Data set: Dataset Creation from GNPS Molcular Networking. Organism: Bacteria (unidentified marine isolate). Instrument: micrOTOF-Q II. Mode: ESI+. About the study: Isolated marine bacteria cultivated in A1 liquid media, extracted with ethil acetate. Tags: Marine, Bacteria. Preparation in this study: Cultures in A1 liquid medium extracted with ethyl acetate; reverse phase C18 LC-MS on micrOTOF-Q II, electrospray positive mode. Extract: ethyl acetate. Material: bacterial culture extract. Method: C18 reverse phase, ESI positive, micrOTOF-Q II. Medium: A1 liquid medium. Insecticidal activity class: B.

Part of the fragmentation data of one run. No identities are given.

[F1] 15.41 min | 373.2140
94.059 131
95.081 179
100.069 127
107.086 140
278.243 331
294.240 124
338.262 168
353.237 122
354.247 128
355.133 137
356.280 999
357.256 154
358.237 128
371.205 173

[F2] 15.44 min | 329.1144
91.050 75
104.047 75
105.034 223
117.060 58
118.063 234
120.042 55
128.044 99
146.059 999
147.063 87
164.071 141
277.216 77
283.106 141

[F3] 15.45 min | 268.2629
91.050 708
93.065 636
95.079 999
97.068 934
101.074 291
103.051 303
105.065 719
107.076 339
109.091 975
111.113 910
123.116 630
177.151 309
231.089 303
252.125 303

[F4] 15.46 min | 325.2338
109.098 186
118.065 154
121.089 151
124.147 149
273.182 226
280.106 165
289.103 157
289.220 167
292.224 141
305.090 205
308.217 194
323.101 167
323.222 404
325.234 999

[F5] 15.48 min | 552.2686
155.071 463
156.077 43
173.082 91
259.118 198
277.127 304
327.143 171
345.153 999
346.157 144
363.163 619
364.166 116
431.190 269
432.194 59
449.198 301
450.206 57

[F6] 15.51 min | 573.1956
301.087 6
315.072 25
383.109 13
401.110 7
469.142 9
487.149 14
492.206 6
556.252 6
569.945 6
570.143 8
570.320 8
571.226 8
571.321 9
573.193 999

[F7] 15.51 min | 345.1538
103.051 99
120.040 135
146.058 137
285.085 146
291.203 91
295.107 128
311.214 639
312.195 999
313.091 181
313.199 119
327.190 258
327.302 159
329.217 935
330.262 157

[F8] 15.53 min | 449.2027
268.262 999
269.267 365
337.260 66
412.294 53
430.288 86
433.164 77

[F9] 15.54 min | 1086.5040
155.071 301
173.082 47
345.154 75
363.164 42
449.200 59
535.237 361
536.241 108
552.265 999
553.267 348
554.268 95
557.220 321
558.222 41

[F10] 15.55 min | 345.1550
93.061 139
116.109 130
126.090 133
282.187 139
286.096 119
299.207 130
309.247 125
311.205 628
312.202 333
313.099 125
315.139 119
327.068 122
327.248 182
329.220 999

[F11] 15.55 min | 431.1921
281.083 279
282.085 230
292.096 264
296.101 240
336.152 255
339.266 351
369.137 370
379.306 250
395.288 264
412.269 250
413.295 259
414.295 999
415.290 331
429.252 413

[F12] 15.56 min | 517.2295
105.066 87
263.109 75
264.064 71
266.087 77
294.234 127
343.164 119
344.103 94
464.259 124
465.305 90
474.216 215
484.204 295
502.216 999
503.208 84
515.215 107

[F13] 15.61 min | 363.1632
120.042 999
142.086 232
249.108 170
256.086 191
257.120 299
265.126 211
293.213 402
301.241 174
302.204 170
316.077 257
317.190 294
323.203 178
346.276 245
347.268 182

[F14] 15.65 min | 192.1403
91.050 456
92.049 86
100.070 119
119.047 999
120.050 220

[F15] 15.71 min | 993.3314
247.085 82
276.117 253
277.112 85
295.080 85
304.101 328
305.114 101
371.135 71
547.310 70
604.328 91
605.226 72
606.185 91
607.245 65
857.299 81
993.321 999

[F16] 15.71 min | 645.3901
91.050 124
109.099 82
120.043 999
256.097 103
337.254 68
356.286 96
372.289 70
374.308 77
390.296 159
412.283 492
413.285 217
414.288 178
415.301 79
431.310 101

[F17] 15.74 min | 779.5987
319.239 111
337.249 526
338.253 146
339.266 80
354.278 223
355.267 294
356.285 388
372.287 240
373.290 82
374.301 332
390.296 601
391.298 292
431.323 122
779.591 999

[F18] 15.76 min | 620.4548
107.084 52
109.097 68
319.238 63
337.250 247
354.280 189
355.262 234
356.268 80
372.288 818
373.290 217
390.297 999
391.299 320
413.317 63
431.322 191
432.330 60

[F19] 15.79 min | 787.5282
257.209 184
258.216 63
398.227 999
399.232 273
400.230 57

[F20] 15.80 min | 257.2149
91.053 382
93.065 960
95.075 460
104.059 480
105.072 450
107.087 999
109.097 617
115.050 401
120.041 950
121.100 490
130.058 362
135.109 598
206.045 441
210.800 450

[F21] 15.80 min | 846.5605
257.208 240
258.216 137
263.240 69
280.258 158
298.271 148
299.273 63
398.231 999
399.232 489
400.231 224
401.209 53
459.259 68
460.314 95
461.143 42
471.326 41

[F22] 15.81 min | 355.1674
91.047 183
95.079 259
103.051 159
107.066 133
118.063 139
120.075 553
145.090 164
260.113 258
278.121 369
296.126 999
297.128 482
303.240 139
336.247 130
353.218 163

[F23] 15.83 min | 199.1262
91.049 222
92.044 47
101.040 52
103.050 86
105.052 61
107.058 302
115.053 999
116.053 156
121.075 279
122.081 124
123.082 56
130.062 51
139.083 172
199.125 180

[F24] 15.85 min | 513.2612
107.083 16
113.055 22
287.080 14
298.145 13
301.192 12
316.096 12
323.145 13
327.200 12
338.149 12
343.145 14
353.150 23
376.178 11
511.172 13
513.259 999

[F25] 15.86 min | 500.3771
93.074 192
94.067 181
109.027 178
117.087 999
144.045 181
309.212 282
321.081 184
367.270 233
434.159 192
464.183 178
482.288 198
483.364 504
484.271 344
498.309 402

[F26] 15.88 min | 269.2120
91.051 517
93.065 355
95.080 999
96.084 134
97.061 292
105.066 199
107.085 686
109.098 632
113.060 185
115.049 101
121.100 340
123.113 217
131.083 126
139.081 83

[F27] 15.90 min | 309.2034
91.047 31
95.077 42
104.042 48
105.063 72
133.094 32
272.090 36
272.160 57
273.177 72
275.189 183
289.095 45
291.190 58
293.216 37
307.188 36
309.204 999

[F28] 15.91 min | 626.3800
309.202 999
310.215 184
339.228 169
341.189 222
342.113 130
343.144 154
348.219 130
355.261 655
373.274 660
421.236 199
435.258 274
441.177 145
591.328 873
592.350 248

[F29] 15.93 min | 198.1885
91.053 220
94.062 124
95.075 95
97.072 107
100.067 123
103.046 158
104.052 102
105.065 178
107.057 218
108.066 98
115.053 999
116.061 171
121.074 444
128.056 100

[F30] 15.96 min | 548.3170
276.099 219
277.109 38
278.116 20
300.101 46
301.105 17
309.200 24
314.108 26
315.121 19
518.273 18
529.195 39
532.278 48
533.279 42
546.334 53
548.311 999

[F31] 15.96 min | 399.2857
105.038 117
110.035 115
112.074 416
121.059 113
126.037 115
133.099 291
257.206 246
261.092 108
264.068 153
340.270 121
381.270 612
382.252 144
397.207 119
399.291 999

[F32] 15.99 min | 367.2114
105.035 14
107.082 10
120.044 10
132.040 59
133.036 15
150.056 21
263.162 54
290.074 15
313.244 10
339.105 10
350.206 102
351.202 17
365.271 20
367.213 999

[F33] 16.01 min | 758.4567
119.080 29
125.094 27
349.218 29
367.205 91
368.204 25
392.248 25
399.285 33
524.333 66
525.344 25
723.427 63
724.404 30
741.418 28
756.332 28
758.448 999

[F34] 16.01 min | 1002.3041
120.042 751
295.093 174
378.131 185
479.171 109
480.187 128
482.296 123
524.364 147
546.314 137
690.218 247
691.229 186
747.236 111
809.257 374
810.259 203
1002.298 999

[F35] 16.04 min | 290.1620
95.088 687
101.059 651
105.081 580
107.082 348
110.098 348
111.113 392
121.086 508
128.048 384
142.090 357
147.019 366
253.179 375
257.188 357
265.054 348
273.124 999

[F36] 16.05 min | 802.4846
280.272 608
298.273 999
335.043 335
343.296 796
347.102 349
367.223 335
427.248 440
436.091 398
443.165 496
458.204 531
483.106 384
563.384 349
733.243 335
767.442 391

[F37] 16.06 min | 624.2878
322.195 187
331.139 999
345.161 430
349.153 510
412.283 244
417.176 795
418.178 223
435.185 741
503.208 728
521.215 505
524.335 268
589.239 220
607.241 220
622.380 181

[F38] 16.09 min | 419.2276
107.036 482
109.101 803
117.050 500
120.037 731
125.097 928
265.053 473
268.040 526
276.234 544
282.117 990
310.100 535
378.180 589
385.258 999
402.168 865
403.314 598

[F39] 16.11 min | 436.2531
97.097 107
105.051 159
107.085 171
111.113 96
125.094 858
297.168 256
301.091 146
302.108 103
309.252 121
315.177 999
316.182 291
385.308 99
390.299 246
421.148 93

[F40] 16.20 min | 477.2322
101.056 187
120.038 115
139.112 183
254.244 999
255.249 363
278.088 176
306.093 176
315.085 128
353.154 122
371.108 120
442.117 178
458.218 187
462.340 135
475.142 124

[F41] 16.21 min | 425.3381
98.093 653
107.082 148
112.072 130
292.134 144
292.221 144
331.186 148
346.184 115
366.102 136
380.336 999
381.330 363
390.255 148
395.154 171
398.298 128
425.334 157

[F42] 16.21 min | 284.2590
91.049 999
95.072 436
99.080 429
105.055 684
107.081 463
109.096 416
115.055 724
116.055 369
121.096 349
125.085 362
128.103 322
266.265 684
267.255 530
268.254 469

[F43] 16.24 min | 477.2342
97.076 264
101.055 999
107.081 365
114.091 500
126.013 255
130.050 245
254.255 836
255.224 307
272.255 370
273.137 485
287.148 298
292.209 274
305.164 591
457.201 274

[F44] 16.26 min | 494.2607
101.056 999
102.061 93
105.051 67
155.075 147
169.091 88
273.131 405
287.149 425
291.142 298
305.157 349
359.160 78
373.184 279
391.198 151
413.307 163
474.228 174

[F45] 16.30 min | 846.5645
257.211 83
258.220 47
380.216 78
398.228 999
399.231 584
400.235 100

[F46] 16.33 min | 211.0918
113.036 43
115.053 999
116.054 120
139.053 58
140.048 223
141.054 71
142.064 51
168.067 51
169.076 84
211.090 45

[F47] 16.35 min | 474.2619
94.060 149
98.980 274
120.077 999
121.084 93
125.002 221
218.065 78
314.128 462
315.127 57
316.124 48
342.139 71
431.276 57
471.328 109
472.311 254
474.264 369

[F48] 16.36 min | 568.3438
277.120 17
309.203 26
323.204 24
337.180 24
341.168 20
346.167 16
357.270 74
359.180 30
362.174 20
375.269 18
377.165 17
538.280 20
550.324 16
568.340 999

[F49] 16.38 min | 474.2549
94.063 68
98.982 78
120.079 230
124.997 94
132.038 64
254.244 81
296.122 80
314.127 999
315.133 245
324.254 42
342.117 188
343.129 72
471.318 121
472.312 156

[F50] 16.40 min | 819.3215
100.075 231
277.116 235
344.091 247
356.207 200
386.235 200
412.256 251
414.141 219
433.275 251
459.259 219
466.227 212
471.306 431
485.228 231
511.181 215
819.327 999

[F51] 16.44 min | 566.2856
120.040 302
259.117 390
273.141 546
274.139 310
277.119 310
341.157 502
345.155 768
359.163 924
363.166 999
377.179 586
445.209 367
463.227 632
548.344 705
549.284 303

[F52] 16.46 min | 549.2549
120.044 358
138.055 74
346.111 62
355.257 228
356.257 135
357.268 74
373.273 95
374.280 59
401.281 999
402.279 161
403.281 102
419.304 54
513.328 152
531.339 165

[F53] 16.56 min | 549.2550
101.055 257
120.043 999
121.047 102
138.055 118
155.073 149
273.129 224
291.143 209
345.146 125
355.261 501
356.261 274
359.164 270
373.273 213
374.286 114
377.181 172

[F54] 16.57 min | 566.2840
101.057 332
155.070 299
259.116 197
273.133 401
277.128 164
291.141 349
341.156 185
345.154 446
359.168 999
360.172 187
377.178 740
378.180 135
445.204 378
463.216 379

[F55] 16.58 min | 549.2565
101.057 453
120.044 999
155.070 308
259.119 205
273.128 403
291.141 319
345.146 316
355.261 390
356.262 397
359.165 416
360.177 251
373.276 293
374.271 278
377.179 240

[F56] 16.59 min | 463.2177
103.043 49
105.068 85
281.150 57
282.267 134
283.288 65
289.161 53
312.213 48
324.130 49
355.261 999
356.259 95
373.265 306
429.209 66
460.064 49
461.287 54

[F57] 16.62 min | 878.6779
355.263 462
356.266 465
363.304 486
364.307 518
381.313 650
382.318 954
400.326 599
417.330 612
418.336 777
470.379 571
471.384 999
472.381 440
862.643 932
863.649 893

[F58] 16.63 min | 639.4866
337.252 41
355.261 999
356.264 270
357.269 45
373.272 813
374.276 239

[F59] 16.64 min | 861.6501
109.101 454
355.271 315
356.271 313
363.308 352
364.304 443
381.317 999
382.309 549
399.317 760
400.324 811
417.336 619
418.342 656
438.322 779
455.210 322
817.577 313

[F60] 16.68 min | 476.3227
95.080 164
97.053 103
100.074 75
109.040 55
109.091 48
111.077 129
135.120 48
254.248 999
255.250 150
272.254 104
324.140 83
347.201 66
431.145 49
458.154 106

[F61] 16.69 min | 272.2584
95.080 752
97.095 331
99.003 271
105.071 999
106.070 295
107.068 289
108.048 199
109.106 289
111.043 295
111.108 271
123.142 289
129.072 325
255.197 572
270.178 259

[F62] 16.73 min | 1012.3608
266.112 999
295.137 293
304.132 330
329.102 251
378.148 358
435.154 246
498.293 367
499.306 451
508.325 455
524.224 339
553.314 293
605.173 283
607.339 390
620.234 260

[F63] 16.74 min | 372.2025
105.068 44
107.085 67
132.043 41
312.223 41
354.168 63
355.260 999
356.229 138
357.239 82

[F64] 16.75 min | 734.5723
325.190 187
355.255 825
356.264 382
373.270 271
380.334 210
401.111 227
416.244 241
426.315 629
427.326 335
440.351 999
441.361 269
508.338 185
597.193 174
732.284 161

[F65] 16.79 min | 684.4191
97.107 42
99.039 35
125.093 46
259.159 62
303.169 70
347.203 49
348.209 30
479.279 117
517.294 36
605.345 103
649.376 237
650.376 77
667.378 47
684.413 999

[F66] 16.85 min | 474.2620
94.060 146
120.081 377
121.091 63
124.998 58
138.094 93
254.246 70
263.076 182
264.079 65
307.069 399
308.074 206
456.257 67
472.141 71
472.303 922
474.260 999

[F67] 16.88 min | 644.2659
281.099 145
282.104 26
299.109 35
367.136 78
368.142 16
385.148 43
453.174 32
471.184 22
539.208 29
557.212 17
644.260 999

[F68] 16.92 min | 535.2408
108.090 126
155.067 160
265.062 133
279.197 133
319.106 131
355.141 126
375.293 767
397.152 165
498.218 286
516.242 999
517.081 133
517.254 284
518.250 248
532.368 271

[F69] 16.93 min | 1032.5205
271.227 832
272.230 184
412.245 999
413.246 233
414.248 41
1032.508 227

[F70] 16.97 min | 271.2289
91.043 178
97.058 397
98.056 602
104.065 548
105.075 999
106.075 479
107.078 493
109.105 589
111.122 685
133.097 383
269.229 274

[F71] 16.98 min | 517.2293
91.045 367
259.085 543
263.158 507
278.118 389
291.293 389
292.219 999
379.132 404
383.140 389
404.120 551
452.172 448
471.141 757
482.181 419
501.170 478
515.360 521

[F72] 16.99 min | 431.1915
101.040 263
120.045 768
135.112 289
271.107 331
271.224 326
278.069 305
293.173 999
296.076 273
302.175 263
365.111 252
395.215 273
411.191 452
414.215 447
415.312 484

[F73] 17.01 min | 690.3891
337.252 105
355.262 68
499.304 999
500.306 346
501.312 69
517.314 686
518.317 229
519.320 41
535.325 201
536.330 93

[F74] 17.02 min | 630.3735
109.100 64
271.226 882
272.227 145
289.235 999
290.238 232

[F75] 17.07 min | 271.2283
95.075 354
104.075 226
105.071 197
109.112 197
120.039 238
130.054 121
253.040 68
271.231 999

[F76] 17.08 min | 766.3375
271.226 999
272.228 197
355.087 56
377.088 45
412.243 756
413.248 181

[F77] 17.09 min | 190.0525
86.092 78
88.069 391
107.064 356
115.055 348
116.044 773
119.047 999
128.062 460
145.056 365

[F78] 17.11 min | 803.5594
271.226 707
272.230 253
412.244 999
413.248 432
414.267 67

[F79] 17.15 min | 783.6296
100.072 113
321.257 161
322.260 61
339.267 352
340.270 120
356.294 999
357.297 369
374.303 516
375.305 186
747.599 60
765.612 304
766.614 238
767.618 64
783.621 726

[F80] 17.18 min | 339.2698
103.056 424
107.082 467
146.020 424
151.036 338
163.101 352
256.073 345
273.100 403
294.129 403
301.105 474
319.113 848
321.245 913
324.216 367
337.123 374
337.229 999

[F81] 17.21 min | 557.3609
132.042 82
319.242 66
337.249 267
338.252 58
354.279 999
355.280 241
366.282 60
372.288 713
373.291 211
384.289 62
390.298 217
408.310 339
409.316 92
557.357 51

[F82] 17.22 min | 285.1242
104.049 370
105.033 478
107.090 60
118.060 68
131.932 45
132.044 999
133.052 44
136.077 122
150.051 174
268.208 46

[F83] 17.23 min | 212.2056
91.044 290
95.088 261
97.057 624
98.053 187
100.073 426
107.082 329
113.092 68
115.054 999
121.112 119
125.099 454
131.084 255
138.148 244
174.019 187
192.068 278

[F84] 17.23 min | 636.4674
130.037 114
327.140 200
339.263 85
345.151 999
346.152 144
356.291 879
357.296 197
363.160 224
374.304 175
431.183 387
449.197 319
517.223 176
535.234 225
621.273 90

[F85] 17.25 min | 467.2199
261.127 45
319.237 43
320.146 80
331.166 999
332.167 93
337.251 56
339.264 67
354.278 320
355.284 46
356.293 266
414.298 74
467.222 75

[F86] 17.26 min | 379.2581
95.079 53
100.077 54
104.049 201
105.038 144
120.047 152
128.109 51
131.076 46
132.044 999
133.051 98
150.064 53
212.195 47
321.136 49
349.139 59
377.240 70

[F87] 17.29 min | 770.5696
120.042 283
121.105 375
150.054 372
320.179 912
326.224 285
378.137 283
379.232 896
414.302 350
427.215 479
432.318 330
450.314 772
451.324 280
472.298 999
755.425 601

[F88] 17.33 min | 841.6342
306.196 47
339.264 123
340.263 66
376.195 45
377.190 45
394.210 70
414.302 460
415.298 396
416.300 92
432.309 314
433.318 175
450.318 999
451.319 642
452.323 134

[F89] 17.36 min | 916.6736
339.267 64
414.296 579
415.300 653
416.303 311
432.311 110
433.306 105
434.316 67
450.316 534
451.322 712
452.326 307
472.302 999
900.627 84
901.642 269
902.644 164

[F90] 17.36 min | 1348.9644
414.300 877
415.304 240
432.311 599
433.314 195
450.321 782
451.324 250
899.634 999
900.637 590
901.642 180
902.647 40

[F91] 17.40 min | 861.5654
271.224 207
272.228 156
394.244 56
412.244 999
413.246 695
414.248 165
